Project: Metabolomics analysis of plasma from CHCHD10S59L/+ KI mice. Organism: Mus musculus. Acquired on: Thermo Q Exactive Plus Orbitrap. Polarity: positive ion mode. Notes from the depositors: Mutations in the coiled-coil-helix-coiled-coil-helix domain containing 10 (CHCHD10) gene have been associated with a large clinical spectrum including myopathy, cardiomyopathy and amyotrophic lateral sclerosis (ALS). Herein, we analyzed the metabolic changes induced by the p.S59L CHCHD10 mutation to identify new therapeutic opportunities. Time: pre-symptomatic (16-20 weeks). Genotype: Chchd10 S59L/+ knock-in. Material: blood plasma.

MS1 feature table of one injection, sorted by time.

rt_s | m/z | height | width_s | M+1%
578 | 548.373 | 1.6e6 | 3 | 36
578 | 536.373 | 6.9e5 | 5 | 37
578 | 104.108 | 2.4e6 | 2 | -
579 | 104.071 | 1.5e6 | 1 | -
579 | 582.298 | 1.1e6 | 5 | -
579 | 524.064 | 4.1e5 | 4 | -
579 | 566.323 | 8.6e5 | 4 | -
579 | 524.690 | 5.8e5 | 3 | -
579 | 223.989 | 5.1e5 | 1 | -
579 | 623.290 | 4.6e5 | 3 | -
579 | 550.830 | 3.8e5 | 2 | -
579 | 184.986 | 3.2e5 | 3 | -
579 | 170.033 | 1.3e6 | 5 | -
579 | 506.361 | 1.1e6 | 2 | -
579 | 666.427 | 9.4e5 | 2 | 80
579 | 61.041 | 6.4e5 | 6 | -
579 | 583.301 | 4.9e5 | 4 | -
579 | 676.913 | 3.3e5 | 2 | -
579 | 611.378 | 3.3e5 | 2 | 109
579 | 95.061 | 3.3e5 | 7 | -
580 | 545.842 | 7.3e5 | 3 | -
580 | 862.577 | 6.1e5 | 2 | 169
580 | 807.025 | 4.2e5 | 3 | 111
580 | 600.891 | 9.9e5 | 2 | 58
580 | 339.210 | 3.9e5 | 3 | -
580 | 200.052 | 3.4e5 | 3 | -
580 | 592.348 | 2.4e6 | 3 | 48
580 | 797.041 | 1.3e6 | 3 | 108
580 | 546.846 | 6.5e5 | 2 | -
580 | 494.326 | 2.2e6 | 6 | 26
580 | 627.474 | 4.7e5 | 2 | -
580 | 564.440 | 4.6e5 | 3 | -
581 | 83.061 | 1.9e6 | 9 | -
581 | 141.066 | 1.8e6 | 7 | -
581 | 303.193 | 6.9e5 | 2 | 49
581 | 192.062 | 1.9e6 | 6 | -
581 | 106.087 | 1.4e6 | 11 | -
581 | 123.041 | 5.7e5 | 8 | -
581 | 88.076 | 1.5e6 | 4 | 6
581 | 568.362 | 8.7e5 | 3 | 29
581 | 279.102 | 4.3e5 | 3 | -
582 | 169.046 | 1.5e6 | 6 | -
582 | 265.016 | 7.0e5 | 5 | 23
582 | 795.524 | 4.5e5 | 3 | 109
582 | 242.000 | 4.4e5 | 5 | -
582 | 128.020 | 2.0e6 | 8 | 17
582 | 72.082 | 5.4e5 | 4 | -
582 | 110.009 | 2.0e6 | 8 | 14
582 | 534.347 | 1.6e6 | 4 | 66
582 | 482.326 | 6.9e5 | 4 | 31
583 | 58.066 | 4.2e5 | 3 | -
583 | 504.346 | 4.3e5 | 3 | -
584 | 130.050 | 1.9e6 | 1 | -
584 | 544.828 | 4.9e5 | 3 | 28
584 | 590.332 | 1.8e6 | 3 | 43
584 | 794.018 | 7.8e5 | 2 | 94
585 | 88.076 | 1.5e6 | 4 | -
585 | 345.702 | 5.7e5 | 2 | 48
585 | 131.054 | 7.7e5 | 1 | -
585 | 580.282 | 3.7e5 | 3 | 32
586 | 538.424 | 1.5e6 | 3 | 33
586 | 690.397 | 5.2e5 | 3 | 51
586 | 156.102 | 3.4e5 | 4 | -
586 | 104.108 | 2.3e6 | 2 | -
586 | 548.313 | 1.5e6 | 2 | 27
586 | 74.097 | 7.6e5 | 5 | 7
586 | 532.338 | 1.1e6 | 2 | -
587 | 526.334 | 3.3e5 | 3 | -
587 | 185.033 | 2.3e6 | 3 | 6
587 | 461.186 | 7.0e5 | 2 | -
587 | 151.048 | 5.6e5 | 2 | -
587 | 484.156 | 4.8e5 | 3 | 50
587 | 353.072 | 3.6e5 | 2 | -
587 | 483.155 | 7.7e5 | 3 | -
587 | 337.098 | 6.1e5 | 2 | -
587 | 326.100 | 5.9e5 | 2 | 54
587 | 102.056 | 5.4e5 | 6 | -
587 | 152.032 | 4.7e5 | 3 | -
587 | 413.093 | 4.0e5 | 3 | -
588 | 215.052 | 2.2e6 | 6 | 12
588 | 148.074 | 8.2e5 | 4 | -
588 | 688.381 | 2.2e6 | 3 | 52
588 | 428.713 | 9.9e5 | 3 | 58
588 | 501.748 | 5.2e5 | 3 | 41
588 | 688.882 | 4.2e5 | 3 | -
588 | 210.073 | 3.2e5 | 7 | -
588 | 171.077 | 2.2e6 | 5 | 10
588 | 88.076 | 1.2e6 | 1 | -
589 | 271.659 | 3.4e5 | 3 | -
589 | 502.332 | 6.3e5 | 1 | 50
589 | 615.352 | 6.0e5 | 3 | 66
589 | 520.644 | 3.6e5 | 3 | 41
589 | 790.994 | 2.2e6 | 2 | 106
589 | 544.328 | 3.3e5 | 2 | -
589 | 502.249 | 3.3e5 | 3 | -
590 | 344.694 | 1.3e6 | 3 | 48
590 | 520.028 | 6.9e5 | 3 | 33
590 | 83.061 | 1.6e6 | 5 | -
590 | 171.150 | 6.0e5 | 7 | -
590 | 520.664 | 3.3e5 | 3 | -
590 | 508.342 | 2.1e6 | 4 | 32
590 | 778.994 | 1.8e6 | 2 | 111
590 | 588.317 | 1.5e6 | 3 | 52
590 | 570.342 | 6.7e5 | 4 | 26
590 | 582.379 | 8.0e5 | 2 | 37
590 | 520.827 | 7.3e5 | 2 | -
590 | 468.310 | 5.5e5 | 4 | 35
591 | 766.994 | 2.1e6 | 2 | 75
591 | 664.380 | 8.2e5 | 2 | 48
591 | 158.154 | 3.8e5 | 3 | -
591 | 143.082 | 1.2e6 | 4 | -
591 | 332.694 | 1.0e6 | 3 | -
591 | 131.090 | 5.0e5 | 8 | -
591 | 420.287 | 4.4e5 | 5 | -
591 | 289.679 | 3.7e5 | 4 | -
591 | 144.066 | 1.5e6 | 324 | -
591 | 756.998 | 4.0e5 | 4 | -
591 | 58.065 | 4.0e5 | 4 | -
592 | 149.024 | 4.7e5 | 294 | -
592 | 591.347 | 4.1e5 | 5 | -
592 | 177.095 | 3.5e5 | 5 | -
592 | 595.258 | 5.9e5 | 3 | -
592 | 522.798 | 5.1e5 | 2 | -
592 | 496.620 | 4.7e5 | 4 | -
592 | 333.195 | 4.1e5 | 3 | -
592 | 496.050 | 1.3e6 | 4 | 29
592 | 125.000 | 1.2e6 | 4 | -
593 | 98.985 | 1.0e6 | 5 | -
593 | 147.085 | 5.5e5 | 9 | -
593 | 327.009 | 3.3e5 | 13 | -
593 | 86.061 | 7.2e5 | 30 | -
593 | 160.061 | 3.8e5 | 4 | -
593 | 215.085 | 3.4e5 | 8 | -
593 | 478.330 | 1.9e6 | 4 | 41
593 | 125.000 | 1.1e6 | 1 | -
593 | 496.640 | 9.6e5 | 4 | 30
593 | 289.178 | 6.0e5 | 5 | -
593 | 599.441 | 5.5e5 | 3 | -
593 | 518.813 | 4.5e5 | 5 | -
593 | 765.984 | 4.2e5 | 3 | -
593 | 676.434 | 4.1e5 | 3 | -
593 | 495.470 | 3.4e5 | 3 | -
594 | 149.101 | 1.1e6 | 31 | -
594 | 112.076 | 6.5e5 | 14 | -
594 | 151.116 | 4.4e5 | 5 | -
594 | 155.107 | 3.3e5 | 3 | -
594 | 152.036 | 8.3e5 | 13 | -
594 | 60.045 | 4.5e5 | 22 | -
594 | 88.076 | 1.5e6 | 4 | -
594 | 83.061 | 1.5e6 | 2 | -
594 | 70.066 | 4.6e5 | 9 | -
595 | 200.092 | 9.5e5 | 3 | -
595 | 160.097 | 1.8e6 | 6 | -
595 | 568.326 | 1.4e6 | 3 | 28
596 | 279.171 | 1.8e6 | 3 | 17
596 | 497.160 | 1.1e6 | 4 | 24
596 | 287.111 | 5.5e5 | 3 | 14
596 | 132.077 | 7.7e5 | 10 | 10
597 | 130.050 | 1.9e6 | 3 | -
597 | 532.282 | 5.9e5 | 4 | -
597 | 522.358 | 4.6e5 | 3 | -
597 | 516.308 | 6.8e5 | 4 | 36
597 | 265.016 | 3.6e5 | 12 | -
598 | 262.166 | 2.2e6 | 3 | 14
600 | 584.337 | 5.1e5 | 5 | -
600 | 61.041 | 5.3e5 | 2 | -
600 | 104.071 | 3.6e5 | 3 | -
601 | 72.082 | 1.0e6 | 9 | -
601 | 316.224 | 8.1e5 | 4 | 16
601 | 70.066 | 4.5e5 | 4 | -
602 | 114.092 | 4.2e5 | 1 | 9
602 | 290.629 | 4.4e5 | 10 | -
603 | 151.116 | 4.2e5 | 20 | -
603 | 290.127 | 1.3e6 | 10 | 6
604 | 540.367 | 1.6e6 | 3 | 27
604 | 176.165 | 5.7e5 | 4 | -
604 | 708.447 | 5.3e5 | 3 | 34
604 | 88.076 | 2.0e6 | 12 | -
604 | 72.082 | 7.9e5 | 4 | -
604 | 86.061 | 5.7e5 | 1 | -
604 | 131.090 | 5.4e5 | 280 | -
605 | 534.320 | 1.8e6 | 6 | -
605 | 130.159 | 3.5e5 | 12 | -
605 | 112.076 | 7.0e5 | 8 | -
605 | 152.036 | 6.3e5 | 6 | -
605 | 127.051 | 5.9e5 | 3 | -
606 | 163.110 | 1.8e6 | 4 | -
606 | 74.097 | 1.1e6 | 19 | -
606 | 60.045 | 4.7e5 | 7 | -
606 | 61.041 | 6.8e5 | 7 | -
606 | 223.989 | 4.3e5 | 5 | -
606 | 162.382 | 4.0e5 | 2 | -
606 | 102.092 | 2.3e6 | 5 | 8
606 | 103.040 | 9.9e5 | 4 | -
606 | 582.321 | 4.3e5 | 3 | -
606 | 60.082 | 4.0e5 | 2 | -
606 | 124.087 | 3.7e5 | 64 | -
606 | 58.066 | 2.4e6 | 1 | -
606 | 59.074 | 6.0e5 | 2 | -
606 | 100.076 | 5.3e5 | 266 | -
